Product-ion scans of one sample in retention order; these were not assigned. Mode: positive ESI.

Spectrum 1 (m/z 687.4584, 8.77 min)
103.0771 55; 123.0905 28;
124.0809 31; 129.0734 23;
145.0681 26; 147.1026 68;
149.0723 23; 151.0869 55;
156.0791 28; 209.0098 34;
217.1283 26; 220.0985 26;
220.1752 22; 225.0460 25;
271.1551 38; 275.1486 44;
328.2037 23; 363.1994 24;
389.3463 28; 407.2390 25;
451.2540 57; 495.2811 79;
684.3170 29; 684.8240 37;
685.3282 47; 685.3871 40;
685.8314 27; 687.4594 999

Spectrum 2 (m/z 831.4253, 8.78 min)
103.0762 66; 123.0924 63;
147.0482 14; 147.1035 27;
149.0739 25; 173.0819 14;
217.1069 26; 225.0454 19;
226.0471 26; 227.0172 13;
227.0431 16; 271.1575 32;
297.1353 21; 315.1426 19;
387.3410 14; 388.3400 13;
401.1841 50; 419.2192 27;
420.2201 15; 535.4042 28;
536.4067 29; 561.3879 14;
683.4676 18; 684.4700 14;
827.4734 29; 828.4673 42;
829.4747 34; 831.4247 999

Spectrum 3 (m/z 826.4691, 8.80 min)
103.0766 686; 123.0925 999;
124.0954 172; 147.0479 211;
147.1032 369; 149.0717 142;
207.0354 192; 225.0446 663;
227.0205 156; 271.1563 880;
295.1092 222; 297.1345 150;
313.1166 154; 315.1476 203;
387.3410 454; 413.3196 180;
419.2207 330; 535.4030 842;
536.4069 230; 561.3819 223;
595.3539 313; 683.4665 360;
684.4666 222; 823.4219 232;
823.9252 278; 824.4299 229;
824.9312 143; 826.4647 571

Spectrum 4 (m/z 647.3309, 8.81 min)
101.0717 22; 103.0765 98;
129.0719 24; 147.0514 40;
147.0660 24; 147.1024 52;
149.0477 33; 149.0725 27;
151.0850 33; 193.0970 30;
195.1147 22; 225.0509 22;
268.1377 21; 299.0638 48;
345.1911 38; 407.2188 24;
413.3136 21; 451.2568 22;
526.2048 26; 599.2123 21;
600.2211 23; 644.4364 131;
645.4415 55; 647.3307 999

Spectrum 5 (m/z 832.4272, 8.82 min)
103.0758 269; 123.0923 238;
124.0961 82; 147.0475 87;
147.1034 247; 167.0849 82;
173.0831 97; 207.0880 71;
261.1346 94; 271.1575 123;
272.1556 114; 299.0677 87;
341.2177 77; 388.3371 79;
401.1806 110; 402.1837 95;
403.2017 70; 419.2218 104;
420.2151 113; 421.2357 72;
495.2759 89; 536.4041 180;
627.3466 72; 684.4725 76;
828.4638 87; 829.4836 122;
830.4492 142; 832.4279 999

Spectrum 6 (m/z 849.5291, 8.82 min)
89.0588 84; 103.0750 275;
133.0857 51; 147.0482 51;
147.1025 81; 172.0972 53;
195.1155 67; 253.1637 54;
401.1900 100; 423.1659 141;
437.2266 49; 451.2935 205;
495.2901 78; 539.2997 61;
557.3943 70; 595.3539 67;
705.4445 65; 749.4450 84;
750.4568 93; 845.4402 260;
845.9373 335; 846.4402 580;
846.9440 420; 847.3638 560;
847.4388 302; 847.5267 49;
847.9471 68; 849.5295 999

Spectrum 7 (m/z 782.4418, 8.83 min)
103.0763 917; 115.0761 107;
117.0934 86; 133.0867 159;
147.0477 372; 147.1030 594;
177.0421 93; 191.0744 209;
207.0338 213; 207.0890 124;
219.0873 118; 225.0443 999;
226.0448 235; 227.0417 138;
237.0807 357; 241.0757 97;
249.0807 182; 250.0803 90;
251.1138 97; 255.0898 144;
263.1129 98; 279.1273 93;
281.1064 103; 295.1039 370;
296.1078 92; 313.1161 220;
325.1336 92; 782.4419 963

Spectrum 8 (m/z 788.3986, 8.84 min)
97.0547 9; 103.0759 52;
147.0476 13; 147.1051 21;
148.0520 11; 148.1043 10;
177.1143 9; 191.1276 9;
193.0766 13; 209.0364 9;
212.1433 9; 213.1102 19;
215.0906 13; 217.1064 28;
225.0461 18; 226.0479 13;
227.0399 14; 297.1038 12;
363.2015 11; 595.3523 13;
596.3532 18; 701.4625 11;
785.4540 41; 786.3621 10;
786.4558 31; 788.3984 999

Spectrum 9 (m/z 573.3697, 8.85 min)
94.0405 26; 107.0490 35;
109.0658 623; 110.0681 41;
123.0816 999; 124.0859 109;
175.0528 27; 199.0983 23;
200.1124 26; 207.0337 21;
283.1088 680; 284.1130 154;
285.1183 39; 297.1251 784;
298.1285 158; 299.1318 34;
339.1714 88; 340.1799 29;
405.1837 497; 406.1863 105;
407.1839 26; 423.1922 30;
424.1946 23; 454.3058 22;
461.2431 78; 462.2461 38;
570.3954 59; 571.3966 23

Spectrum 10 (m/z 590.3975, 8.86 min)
103.0757 50; 109.0651 674;
110.0693 61; 123.0816 966;
124.0841 121; 149.0704 29;
281.0480 34; 283.1083 762;
284.1117 204; 285.1152 39;
291.2341 29; 297.1250 999;
298.1273 236; 299.1325 42;
339.1721 159; 340.1745 46;
353.1872 31; 405.1820 837;
406.1851 233; 407.1855 80;
423.1936 35; 461.2444 354;
462.2490 150; 463.2501 32;
517.3084 126; 518.3079 42;
588.3085 60; 588.8170 43

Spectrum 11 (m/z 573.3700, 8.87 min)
109.0658 636; 110.0632 57;
123.0816 999; 124.0863 117;
125.0894 49; 155.0710 61;
193.0627 82; 230.9988 50;
231.1227 59; 263.1227 47;
283.1078 629; 284.1089 178;
297.1264 655; 298.1289 143;
299.0643 49; 339.1797 61;
387.3354 57; 405.1803 338;
406.1835 122; 407.1808 82;
413.3239 53; 419.0113 47;
431.3292 69; 461.2440 142;
463.2478 49; 529.2150 67;
570.4064 65; 571.6198 72

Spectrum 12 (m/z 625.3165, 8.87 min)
103.0765 81; 125.9955 27;
289.9457 24; 299.0613 29;
393.9717 32; 413.9787 25;
415.9761 31; 457.9826 31;
475.9965 23; 477.9940 51;
540.0094 138; 541.0100 51;
558.0211 41; 559.0201 21;
622.0322 999; 623.0363 331;
623.3815 20; 625.3162 471

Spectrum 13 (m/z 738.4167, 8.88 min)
103.0765 999; 133.0867 140;
147.0482 370; 147.1034 587;
159.1046 98; 175.0633 79;
181.0711 95; 191.0752 188;
207.0346 358; 207.0887 182;
219.0870 92; 225.0457 931;
226.0447 229; 227.0397 156;
237.0812 416; 249.0812 196;
251.1149 169; 255.0909 123;
263.1128 116; 279.1268 93;
281.1070 182; 295.1042 324;
296.1056 98; 313.1156 207;
323.1569 87; 325.1311 100;
735.9186 91; 738.4167 880

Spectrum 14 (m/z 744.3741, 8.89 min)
103.0766 19; 104.0816 11;
147.1020 9; 149.0713 9;
172.0966 26; 191.0796 14;
209.0328 10; 217.1073 9;
225.0437 9; 226.0479 9;
227.0408 9; 741.4194 25;
742.4240 12; 742.7125 11;
744.3745 999

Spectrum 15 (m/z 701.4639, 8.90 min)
103.0753 16; 123.0935 25;
133.0859 19; 149.0714 18;
167.0866 15; 172.0984 51;
193.0664 15; 219.0755 18;
225.0474 15; 289.1535 19;
291.2369 22; 297.1239 17;
317.1578 15; 319.1729 18;
397.2148 21; 435.2961 22;
495.2889 23; 553.3979 18;
557.3852 104; 558.3902 51;
559.3972 14; 583.3647 35;
601.3750 294; 602.3799 96;
603.3827 25; 699.3430 129;
699.8215 19; 701.4647 999

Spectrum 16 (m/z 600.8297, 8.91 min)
77.0084 157; 103.0771 999;
104.0798 186; 129.0734 167;
147.0485 350; 147.1039 490;
149.0477 278; 151.0265 176;
151.0872 250; 189.0970 187;
207.0881 291; 219.0808 167;
225.0473 322; 271.1479 178;
281.0543 248; 282.0596 164;
299.0665 660; 300.0670 198;
301.1609 268; 319.1772 203;
345.1905 184; 433.2449 175;
597.2419 223; 597.3135 199

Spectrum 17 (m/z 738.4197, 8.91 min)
103.0772 999; 123.0879 112;
133.0867 126; 147.0486 259;
147.1037 496; 159.1010 167;
163.0653 112; 175.0619 115;
191.0744 259; 191.1295 170;
207.0345 237; 207.0902 197;
225.0467 811; 226.0469 198;
227.0351 150; 235.1026 313;
237.0832 360; 238.0854 116;
249.0810 172; 255.0927 132;
281.1095 172; 295.1082 258;
295.1379 171; 313.1157 264;
735.4219 227; 735.9221 386;
736.4240 141; 738.4199 471

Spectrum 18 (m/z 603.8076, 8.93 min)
103.0772 162; 121.0660 33;
123.0833 41; 147.0505 41;
147.1041 29; 149.0445 58;
149.0751 33; 151.0861 33;
175.0924 30; 237.0814 39;
251.0593 29; 281.0526 57;
299.0662 35; 363.2069 32;
433.2441 34; 477.2678 27;
555.2037 44; 556.2018 32;
557.1927 36; 597.3131 33;
599.2216 33; 601.4076 34;
603.8074 999

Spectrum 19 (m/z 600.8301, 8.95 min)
103.0779 999; 104.0796 196;
113.0679 166; 133.0879 350;
145.0754 229; 147.0502 220;
147.1055 252; 148.0560 212;
148.1062 181; 149.0447 245;
149.0735 200; 167.0596 234;
175.0650 161; 219.0788 151;
223.0674 169; 227.0269 188;
251.0630 190; 271.1509 171;
275.1517 210; 281.0573 278;
299.0719 163; 300.0658 183;
319.1800 195; 431.3360 200;
451.2554 239; 486.4084 152;
493.1605 169; 495.2814 188

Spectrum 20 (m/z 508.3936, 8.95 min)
109.1033 6; 123.0942 7;
147.0561 5; 161.1013 8;
162.9929 6; 163.1156 6;
177.1314 17; 217.9726 6;
219.0836 6; 219.1796 12;
224.1149 6; 265.2546 7;
281.2584 6; 301.0679 6;
314.1962 6; 341.3228 6;
367.2979 6; 396.9223 7;
435.3021 260; 435.4033 7;
436.3062 69; 437.3139 7;
465.3854 7; 469.3881 6;
484.8468 6; 489.4456 6;
505.3540 7; 508.3935 999

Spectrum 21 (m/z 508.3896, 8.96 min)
108.0521 8; 110.0473 6;
124.1236 7; 145.0726 6;
163.1156 10; 167.1194 6;
171.0851 7; 177.1295 12;
178.1397 6; 187.9288 7;
193.0656 6; 219.1766 34;
224.0178 6; 254.2488 10;
272.0336 6; 279.2690 6;
375.2322 7; 377.7165 7;
413.3157 6; 435.3005 195;
435.3644 6; 436.3037 70;
437.3113 20; 459.3792 6;
465.2142 7; 469.3748 9;
487.2754 6; 508.3896 999

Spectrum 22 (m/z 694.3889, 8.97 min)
103.0757 809; 123.0925 290;
147.0479 315; 147.1014 641;
149.0709 228; 165.1153 473;
191.0777 346; 207.0344 259;
207.0893 227; 207.1137 251;
225.0447 999; 226.0446 275;
227.0401 169; 237.0796 577;
238.0844 256; 249.0813 252;
295.1063 340; 313.1148 230;
315.1458 176; 431.3293 194;
432.3345 249; 453.3111 333;
553.3993 667; 554.4097 260;
691.3981 540; 691.8882 531;
692.3947 542; 694.3822 330

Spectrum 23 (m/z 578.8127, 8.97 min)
103.0760 999; 123.0915 278;
124.0893 183; 147.0491 431;
147.0646 447; 147.1038 799;
149.0463 451; 149.0716 330;
167.0812 175; 189.0941 230;
225.0415 257; 237.0805 188;
243.1292 188; 263.1190 201;
279.1494 181; 281.0505 257;
297.0468 177; 299.0644 501;
319.1725 190; 359.0244 177;
363.2020 197; 389.2151 234;
414.3159 173; 431.3276 852;
432.3271 405; 523.2156 183;
555.1925 235

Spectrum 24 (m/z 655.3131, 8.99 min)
103.0752 17; 123.0906 5;
124.0866 5; 147.1036 6;
227.0401 9; 239.0782 6;
583.3588 10; 584.3693 7;
655.3139 999

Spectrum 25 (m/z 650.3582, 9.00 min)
103.0754 915; 147.0485 101;
147.1023 405; 151.0852 76;
163.0624 148; 175.0580 75;
191.0732 120; 207.0323 162;
207.0871 282; 225.0424 999;
226.0430 135; 227.0399 144;
237.0783 600; 238.0791 102;
239.0758 96; 249.0798 133;
250.0814 76; 251.1122 116;
255.0893 125; 263.1161 77;
279.1231 77; 281.1048 171;
282.1059 102; 295.1010 201;
313.1118 88; 647.3570 96;
647.8570 76; 650.3560 330

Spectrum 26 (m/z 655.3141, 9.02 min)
94.0650 8; 103.0763 19;
123.0841 15; 147.1020 9;
149.0710 20; 177.0423 7;
178.1137 6; 193.0989 8;
219.0810 8; 225.0388 7;
227.0408 10; 237.0742 6;
253.1205 7; 271.1422 15;
297.1226 8; 305.2525 6;
309.2800 5; 327.2097 7;
341.1535 7; 407.2199 7;
451.2436 5; 475.2723 6;
583.3683 9; 584.3699 8;
652.3595 9; 652.3998 5;
653.4403 5; 655.3145 999

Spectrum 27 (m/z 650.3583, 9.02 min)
103.0757 999; 117.0921 127;
123.0926 127; 133.0843 169;
147.1007 426; 149.0718 126;
163.0607 149; 181.0689 113;
191.0741 141; 207.0318 263;
207.0877 150; 219.0837 137;
225.0422 622; 226.0438 176;
227.0386 146; 237.0776 429;
238.0770 124; 247.2076 140;
249.0786 134; 256.0835 129;
281.1029 226; 296.0988 139;
489.2228 120; 617.3505 190;
647.3573 761; 647.8619 695;
648.3644 419; 650.3558 130

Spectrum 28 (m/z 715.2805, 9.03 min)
103.0757 61; 104.0772 21;
123.0911 21; 133.0902 17;
147.0454 26; 189.0920 15;
235.0977 14; 272.1450 17;
287.0063 37; 309.2763 30;
310.2829 42; 311.2842 17;
355.0704 24; 356.0689 83;
357.0676 147; 358.0697 40;
360.0312 14; 375.0731 20;
424.1891 14; 435.2340 15;
481.3437 20; 649.3447 14;
711.4866 16; 712.4105 23;
713.3624 26; 713.4662 208;
713.6900 17; 715.2786 999

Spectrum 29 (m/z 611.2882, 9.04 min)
101.0707 16; 103.0761 10;
123.0805 31; 124.0840 8;
147.1017 10; 149.0688 8;
185.0811 9; 193.0563 6;
193.0970 14; 210.1221 6;
219.0755 14; 227.0381 7;
239.0778 8; 247.2047 7;
271.1432 8; 291.2292 6;
297.1255 24; 323.1150 8;
339.6562 6; 341.1479 10;
367.1431 6; 397.2140 19;
413.3172 7; 475.2661 7;
515.2138 7; 608.4115 7;
609.3800 14; 611.2886 999

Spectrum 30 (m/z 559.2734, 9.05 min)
99.0445 34; 103.0763 190;
123.0890 54; 129.0732 35;
147.1025 44; 149.0478 82;
167.0566 41; 175.0625 41;
231.1225 42; 275.1458 59;
281.0523 40; 299.0592 58;
319.1740 50; 391.2177 41;
433.2376 58; 481.1598 54;
525.2312 37; 555.1901 48;
556.1985 58; 556.4248 48;
557.3993 53; 557.4375 40;
559.2730 999

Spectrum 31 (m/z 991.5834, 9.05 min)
103.0768 52; 133.0888 32;
147.0450 22; 147.1010 24;
155.0678 22; 174.1036 14;
177.1097 18; 207.1241 15;
247.2067 19; 248.2088 19;
257.1762 17; 271.1443 20;
291.2313 18; 366.1658 15;
397.2094 53; 398.2147 60;
399.2199 21; 443.2414 14;
523.3422 16; 617.3671 14;
617.4271 27; 712.2055 16;
934.1412 17; 934.4994 16;
987.9882 17; 988.6459 26;
989.5724 24; 991.5839 999

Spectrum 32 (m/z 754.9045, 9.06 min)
103.0753 999; 104.0783 152;
124.0844 133; 147.0489 217;
147.1032 531; 148.1060 167;
173.0977 147; 191.1284 138;
195.1114 171; 209.1491 158;
225.0428 150; 248.0975 127;
249.0768 131; 267.0035 159;
271.1405 162; 283.0412 159;
299.0610 178; 309.2780 194;
355.0699 241; 371.0687 132;
407.2303 264; 553.2939 278;
584.3317 143; 595.3363 177;
598.3167 144; 671.3319 216;
727.3360 132; 751.8643 139

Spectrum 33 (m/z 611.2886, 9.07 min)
103.0726 5; 105.8596 5;
123.0811 18; 149.0723 7;
193.1004 7; 208.0350 5;
209.0352 5; 226.0443 9;
239.0768 8; 247.2006 5;
271.1483 8; 297.1241 9;
327.2024 8; 341.1633 7;
397.2150 6; 608.4201 5;
609.3802 9; 611.2888 999

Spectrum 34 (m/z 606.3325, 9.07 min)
103.0761 999; 123.0795 227;
147.1001 375; 149.0668 156;
163.0643 200; 181.0725 115;
191.0712 135; 193.0990 219;
207.0350 246; 207.0875 424;
219.0794 139; 225.0422 946;
226.0417 265; 227.0417 194;
237.0813 259; 249.0782 256;
251.1106 220; 255.0938 199;
271.1443 121; 281.1041 198;
295.1032 115; 325.1352 112;
398.2075 118; 489.2046 134;
603.3243 159; 603.7955 150;
603.8337 247; 604.3342 228

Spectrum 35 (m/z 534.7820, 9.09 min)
103.0757 999; 121.1024 221;
123.0793 239; 145.0690 237;
147.0996 262; 149.0448 257;
149.0733 274; 163.0648 290;
177.0387 230; 181.0710 213;
225.0421 265; 237.0744 332;
281.0501 325; 299.0601 630;
307.2644 199; 319.1750 195;
345.1837 258; 389.2160 427;
432.3313 239; 509.2491 212;
523.2267 307; 525.2021 244;
532.3524 552

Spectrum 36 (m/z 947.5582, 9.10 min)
103.0750 59; 133.0917 32;
147.1035 44; 151.0842 26;
165.0914 18; 168.1066 16;
173.1015 24; 175.0939 14;
189.9993 15; 195.1198 14;
221.1285 20; 241.0336 15;
275.1470 25; 365.2000 13;
369.1086 14; 397.2128 47;
398.2164 36; 399.2213 14;
539.3130 14; 583.3394 19;
600.3232 14; 627.3620 16;
755.3173 19; 783.1295 15;
870.4626 16; 890.7935 14;
945.5359 32; 947.5572 999

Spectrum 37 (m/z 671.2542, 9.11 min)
87.0619 49; 89.0601 51;
102.0688 48; 103.0777 49;
111.0479 56; 122.0714 52;
147.1312 48; 149.0798 88;
155.1030 49; 173.0856 49;
191.0723 68; 219.0847 93;
255.1270 55; 259.1631 47;
287.0120 54; 309.2798 105;
310.2842 157; 311.2875 84;
312.2814 50; 355.2984 52;
357.0630 73; 358.0655 52;
599.4516 52; 602.6930 55;
669.3626 93; 669.4459 129;
669.5347 69; 671.2587 999

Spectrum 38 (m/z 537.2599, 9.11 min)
103.0765 151; 108.0767 83;
117.0929 80; 123.0817 434;
147.0679 146; 149.0686 127;
165.0965 80; 175.0522 102;
176.0581 87; 219.0738 318;
247.2082 122; 271.1520 85;
287.1748 91; 290.1563 93;
300.0594 87; 319.1747 84;
341.1525 115; 357.2505 636;
358.2525 110; 367.1327 100;
420.3175 102; 495.2634 83;
498.3106 84; 527.6993 119;
535.2433 92; 535.3189 83;
537.2587 999

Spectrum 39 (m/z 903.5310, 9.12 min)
80.0562 10; 87.0452 9;
103.0753 42; 104.0772 12;
123.0939 12; 147.1014 11;
149.0755 10; 167.1028 9;
191.1273 9; 193.1004 11;
219.0762 11; 257.0454 9;
275.1477 12; 291.2320 9;
300.0572 9; 385.0642 10;
387.3382 10; 397.2131 25;
398.2139 18; 399.2188 9;
407.2242 12; 551.3639 10;
725.3961 15; 899.4609 9;
899.5796 12; 900.5814 11;
901.5113 19; 903.5321 999

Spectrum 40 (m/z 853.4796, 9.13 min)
89.0597 23; 103.0749 53;
121.0642 27; 133.0876 45;
147.0447 23; 147.0792 25;
147.0991 29; 173.0827 20;
189.0981 20; 209.1172 23;
247.1684 19; 247.2033 33;
291.2340 47; 292.2406 19;
359.2061 58; 397.2116 149;
398.2123 50; 401.1819 27;
423.1627 166; 424.1645 70;
441.2400 21; 453.3083 255;
454.3105 70; 455.3132 22;
485.3497 32; 486.3496 21;
830.7571 19; 853.4791 999

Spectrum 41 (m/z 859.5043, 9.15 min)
87.0674 10; 103.0753 15;
123.0919 10; 129.0731 12;
133.0856 11; 147.0501 14;
147.1017 14; 165.0958 17;
173.0961 23; 237.0798 10;
248.2071 10; 359.2020 10;
397.2129 34; 398.2140 10;
468.0287 9; 472.3571 10;
507.3299 10; 552.3694 13;
623.3172 14; 712.3696 11;
717.4802 12; 802.4045 16;
855.4868 27; 855.5416 20;
855.9294 12; 856.4936 20;
857.4922 12; 859.5056 999

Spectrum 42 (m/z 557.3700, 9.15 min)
77.0405 15; 97.0639 13;
103.0736 14; 132.0674 12;
133.0876 16; 134.0396 11;
142.0464 19; 149.0699 26;
161.0949 12; 297.1190 15;
315.0416 12; 329.1600 11;
363.1966 14; 379.2361 14;
383.1237 17; 397.2076 11;
419.2798 13; 440.2883 11;
443.1758 11; 455.3226 113;
456.3271 56; 456.3835 13;
479.1959 12; 489.2054 12;
554.3859 34; 555.2025 13;
555.4163 85; 557.3702 999

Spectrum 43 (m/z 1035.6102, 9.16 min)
103.0763 18; 133.0870 13;
147.1014 10; 151.0859 10;
177.1140 12; 191.1284 8;
247.2054 25; 291.2318 21;
292.2406 16; 293.2428 10;
335.2640 9; 363.1913 8;
397.2127 47; 398.2150 39;
399.2161 13; 441.2314 12;
442.2344 8; 661.4480 12;
662.4487 12; 663.4567 8;
714.3450 8; 841.7842 9;
1014.6311 13; 1031.6605 18;
1032.6628 25; 1033.6594 10;
1033.6787 11; 1035.6119 999

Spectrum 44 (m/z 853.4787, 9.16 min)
103.0736 53; 121.0656 68;
133.0874 93; 147.1013 82;
165.0901 86; 209.1176 83;
219.0726 45; 247.2032 62;
285.0078 48; 291.2326 147;
323.1209 53; 335.2562 46;
359.2052 226; 397.2091 521;
397.2731 42; 398.2151 123;
403.1878 60; 423.1626 158;
424.1669 67; 441.2331 71;
453.3076 167; 454.3046 62;
485.3449 150; 486.3477 62;
801.7403 77; 837.5207 49;
851.5287 78; 853.4778 999

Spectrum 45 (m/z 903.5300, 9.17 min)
103.0748 80; 123.0950 48;
147.1024 98; 160.0922 32;
173.0964 48; 191.0750 29;
207.0840 28; 209.1188 36;
231.1425 27; 239.1451 32;
243.1588 27; 285.0011 29;
297.0417 48; 362.9883 27;
363.1931 33; 407.2226 40;
495.2739 36; 521.2963 34;
533.3362 29; 539.3053 48;
583.3339 28; 583.8845 38;
633.3073 28; 691.3397 27;
851.7756 29; 899.4162 44;
901.5063 33; 903.5306 999

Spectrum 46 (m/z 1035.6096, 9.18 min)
87.0414 12; 89.0627 9;
103.0763 25; 123.0795 13;
126.0730 11; 133.0867 16;
147.0450 11; 147.0789 13;
147.1008 11; 177.1111 21;
195.1149 9; 211.1275 10;
219.0806 11; 247.2021 13;
248.2117 10; 292.2367 25;
299.1896 11; 397.2133 48;
398.2136 29; 399.2227 10;
441.2406 12; 529.2950 10;
661.4492 10; 662.4464 13;
1031.6495 23; 1032.6692 11;
1033.6593 10; 1035.6096 999

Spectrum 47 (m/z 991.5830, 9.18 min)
103.0754 26; 133.0855 14;
147.1008 26; 177.1132 11;
219.0762 8; 248.2114 9;
251.1119 6; 265.1651 6;
291.2292 12; 297.1263 6;
329.2067 6; 335.2572 7;
359.0292 8; 397.2113 39;
398.2135 38; 399.2211 6;
430.1761 5; 442.2410 8;
451.2482 10; 617.4229 11;
618.4269 16; 619.4244 7;
853.4795 6; 971.6086 9;
987.6342 11; 988.6352 9;
989.6176 6; 991.5841 999

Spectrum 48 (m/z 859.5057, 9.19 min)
103.0758 53; 123.0897 100;
147.0467 46; 147.0995 46;
149.0586 46; 163.1124 106;
219.1757 56; 259.1701 229;
415.1730 591; 416.1793 119;
471.2357 479; 472.2424 120;
527.2993 446; 528.3013 143;
563.2233 126; 564.2344 46;
581.2383 162; 582.2419 55;
583.3610 73; 619.2876 114;
620.2988 44; 637.2952 62;
675.3469 68; 731.4087 88;
732.4171 53; 787.4710 45;
855.4844 69; 859.5032 999

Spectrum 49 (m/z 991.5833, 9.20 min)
103.0740 26; 121.0645 5;
133.0868 25; 147.0499 6;
147.1029 15; 173.0988 6;
177.1133 18; 191.0756 6;
207.0880 7; 209.1192 8;
221.1374 7; 247.2071 9;
248.2086 7; 291.2325 14;
292.2351 8; 397.2101 39;
398.2166 30; 399.2148 14;
441.2399 8; 442.2414 9;
496.2794 5; 617.4289 15;
618.4268 21; 619.4254 8;
639.4022 6; 987.6281 8;
988.6307 11; 991.5844 999

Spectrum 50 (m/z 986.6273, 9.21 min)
89.0603 113; 103.0750 48;
131.0700 53; 133.0859 298;
147.0790 60; 165.0915 94;
175.0975 64; 177.1113 234;
209.1181 65; 221.1392 75;
247.2062 187; 265.1642 55;
273.2217 56; 283.1779 66;
291.2315 329; 292.2361 95;
317.2486 65; 335.2574 144;
397.2118 999; 398.2144 290;
441.2378 200; 442.2369 74;
491.2822 132; 617.4241 402;
618.4268 110; 969.6042 94;
970.5992 48; 986.6251 240

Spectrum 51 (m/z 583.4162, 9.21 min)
77.0161 26; 109.0269 38;
126.0586 28; 128.1081 29;
149.0684 37; 151.1004 22;
161.1301 21; 167.0836 24;
177.0274 21; 195.1167 22;
197.9541 22; 198.0884 22;
207.0352 23; 219.1758 193;
225.0381 22; 264.0862 23;
270.1527 24; 301.1588 44;
346.2387 34; 420.2100 22;
455.9889 24; 511.9248 25;
558.0155 41; 580.8135 23;
581.2886 41; 581.4352 24;
581.7695 36; 583.4175 999

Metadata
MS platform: maXis
Method: C18 reversed phase, positive mode, LC-MS/MS, maXis Impact
Run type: blank
Project: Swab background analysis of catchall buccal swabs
